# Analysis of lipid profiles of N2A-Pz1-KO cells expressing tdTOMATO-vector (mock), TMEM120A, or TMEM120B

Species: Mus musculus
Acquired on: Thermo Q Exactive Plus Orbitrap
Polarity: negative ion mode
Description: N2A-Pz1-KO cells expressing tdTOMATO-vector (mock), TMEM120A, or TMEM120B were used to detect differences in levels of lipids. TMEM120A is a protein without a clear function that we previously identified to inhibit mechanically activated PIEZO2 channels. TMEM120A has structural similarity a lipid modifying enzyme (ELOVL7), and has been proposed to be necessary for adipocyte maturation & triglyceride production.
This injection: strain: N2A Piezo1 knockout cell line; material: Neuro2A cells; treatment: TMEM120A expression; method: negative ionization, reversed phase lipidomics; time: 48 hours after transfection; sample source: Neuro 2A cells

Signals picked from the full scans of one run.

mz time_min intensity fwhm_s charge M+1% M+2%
395.389 14.46 7.7e6 10 1 29 4
652.588 14.46 2.4e6 11 1 46 -
756.594 14.49 1.8e6 12 - - -
421.405 14.49 1.8e6 10 1 30 -
772.589 14.49 1.2e6 12 1 48 -
627.521 14.50 3.2e6 10 1 41 9
900.672 14.51 2.3e6 13 1 57 -
679.609 14.51 9.0e5 10 1 26 -
655.563 14.51 5.4e5 12 - - -
671.527 14.51 4.5e5 10 1 47 12
681.580 14.52 4.9e5 10 - - -
798.604 14.53 7.1e5 12 - - -
678.606 14.55 1.8e6 12 - - -
705.624 14.55 1.0e6 11 1 25 5
859.694 14.55 5.2e5 15 - - -
491.483 14.56 6.3e5 12 - - -
727.574 14.56 4.9e5 17 - - -
629.492 14.56 4.6e5 11 1 66 28
653.536 14.57 6.8e6 10 1 44 11
493.499 14.57 1.1e6 13 1 38 -
697.544 14.57 5.3e5 9 1 49 11
479.483 14.57 4.9e5 14 1 35 -
704.621 14.59 2.0e6 11 - - -
834.661 14.61 2.0e6 13 1 53 14
732.593 14.62 4.3e5 11 1 52 17
679.553 14.63 5.9e6 11 - - -
681.560 14.63 6.3e5 11 1 17 -
409.405 14.63 4.1e5 11 1 30 -
703.553 14.64 5.6e6 10 1 48 12
860.678 14.65 2.8e6 13 1 57 -
873.710 14.66 4.1e6 13 1 54 -
680.557 14.66 2.6e6 11 - - -
870.707 14.66 1.1e6 10 1 48 16
758.609 14.67 3.4e6 12 1 48 12
566.552 14.67 6.7e5 10 - - -
1027.604 14.68 9.5e5 11 1 51 19
692.621 14.69 5.4e5 15 - - -
875.716 14.70 6.1e5 13 - - -
595.578 14.71 6.1e6 10 1 40 9
784.625 14.71 6.4e5 12 1 46 -
729.568 14.74 4.9e5 12 - - -
529.462 14.75 7.5e6 11 1 38 8
715.610 14.75 1.4e6 11 1 48 14
656.575 14.75 5.0e5 10 - - -
685.564 14.75 4.8e5 22 1 43 -
680.621 14.75 4.3e6 10 1 45 12
902.688 14.75 2.7e6 14 1 57 -
801.623 14.76 4.4e5 12 - - -
683.596 14.77 1.1e6 12 - - -
682.592 14.79 9.5e5 11 - - -
768.654 14.80 4.5e5 12 1 63 -
706.636 14.81 9.0e6 11 1 51 12
655.552 14.81 3.5e6 10 1 47 -
709.611 14.81 1.8e6 11 1 44 12
800.619 14.81 7.5e5 12 - - -
705.569 14.81 2.8e6 10 1 51 11
423.421 14.81 2.0e6 10 1 28 4
449.436 14.81 1.8e6 10 - - -
928.703 14.81 1.4e6 14 1 66 -
528.450 14.82 7.5e5 12 - - -
850.636 14.84 6.8e5 12 - - -
450.440 14.84 6.4e5 10 - - -
681.569 14.85 6.8e6 10 - - -
527.446 14.85 1.9e6 11 - - -
683.575 14.85 7.7e5 10 - - -
657.523 14.85 4.5e5 11 - - -
682.572 14.87 2.9e6 11 - - -
695.640 14.87 4.7e5 12 1 31 -
955.643 14.88 1.2e6 10 1 56 16
1059.612 14.88 4.9e5 11 1 34 -
1071.632 14.90 1.2e6 11 1 53 19
1155.628 14.90 4.7e5 10 1 65 19
521.530 14.90 4.6e5 13 - - -
1055.635 14.91 4.2e6 11 1 55 -
694.637 14.91 1.1e6 13 - - -
1058.609 14.91 1.0e6 10 - - -
786.640 14.91 9.0e5 11 1 50 14
535.545 14.91 8.9e5 12 1 38 8
862.694 14.91 7.3e5 15 1 56 -
707.584 14.93 3.0e6 11 1 49 -
888.709 14.93 9.5e5 14 1 54 -
594.583 14.94 1.9e6 11 1 37 -
609.594 14.96 6.2e5 10 1 41 -
905.707 14.97 5.8e5 16 - - -
599.565 14.97 5.3e5 10 1 41 33
623.610 14.98 3.1e7 11 1 44 9
828.650 14.98 7.0e5 13 1 60 15
626.584 14.99 1.5e6 10 1 41 -
685.627 14.99 8.2e5 11 1 52 13
708.652 15.00 1.1e7 11 1 49 13
711.626 15.00 1.8e6 11 1 51 13
684.608 15.00 1.1e6 12 1 44 29
904.704 15.00 9.6e5 15 - - -
770.669 15.00 5.5e5 11 - - -
930.719 15.02 3.1e6 15 1 52 17
713.594 15.03 7.7e5 23 1 55 -
956.737 15.05 6.1e5 15 - - -
683.585 15.08 1.4e6 10 1 46 9
477.467 15.09 3.7e6 10 - - -
451.452 15.09 6.0e5 11 1 38 8
288.031 15.10 4.7e5 491 - - -
709.600 15.12 1.4e6 11 1 49 -
287.994 15.12 8.0e5 503 - - -
478.471 15.13 1.3e6 10 1 19 -
503.483 15.16 4.4e5 10 1 39 -
577.593 15.20 6.6e5 13 1 45 11
735.612 15.26 6.7e5 17 1 56 19
795.632 15.26 9.9e5 11 1 62 21
958.752 15.27 1.0e6 16 1 59 21
711.615 15.32 7.8e5 10 1 48 14
737.631 15.35 1.1e6 11 1 52 14
505.499 15.38 4.2e6 10 1 38 7
650.646 15.43 5.5e5 10 1 45 11
619.640 15.49 4.2e5 15 1 55 14
739.647 15.55 1.2e6 11 1 55 16
765.664 15.60 9.7e5 11 1 52 15
533.530 15.68 8.3e5 10 - - -
818.762 15.68 4.2e5 10 1 55 -
767.680 15.83 7.0e5 10 1 53 15
965.807 16.28 4.3e5 13 1 60 20
265.048 17.49 1.3e6 315 - - -
206.007 17.50 2.1e6 324 - - -
343.088 17.53 6.2e5 407 - - -
365.267 19.50 5.7e5 375 - - -
203.033 19.58 4.5e6 391 - - -
204.036 19.94 4.9e5 376 - - -
337.236 21.24 5.9e5 383 - - -
285.036 21.46 1.1e6 323 - - -
367.039 22.07 6.9e5 288 - - -
449.042 22.18 4.6e5 19 - - -
373.010 22.22 1.2e6 11 1 11 -
633.035 22.23 1.6e6 9 1 18 5
537.016 22.23 7.6e5 10 1 15 4
619.020 22.23 5.4e5 10 1 18 -
291.007 22.24 1.1e6 11 1 8 -
455.013 22.24 8.3e5 11 1 11 -
701.024 22.24 4.2e5 10 1 20 7
305.023 22.25 1.2e7 10 1 9 2
223.020 22.25 8.4e6 11 1 7 2
387.026 22.25 7.6e6 9 1 11 2
469.029 22.25 4.3e6 9 1 14 -
551.032 22.25 2.7e6 9 1 16 3
715.039 22.25 1.0e6 9 - - -
403.000 22.26 7.4e5 8 1 11 8
320.997 22.27 7.9e5 8 1 10 8
365.032 22.27 4.4e5 13 1 11 16
485.003 22.28 5.4e5 8 1 14 8
283.029 22.28 7.9e5 18 1 6 16
299.006 22.29 6.5e5 4 - - -
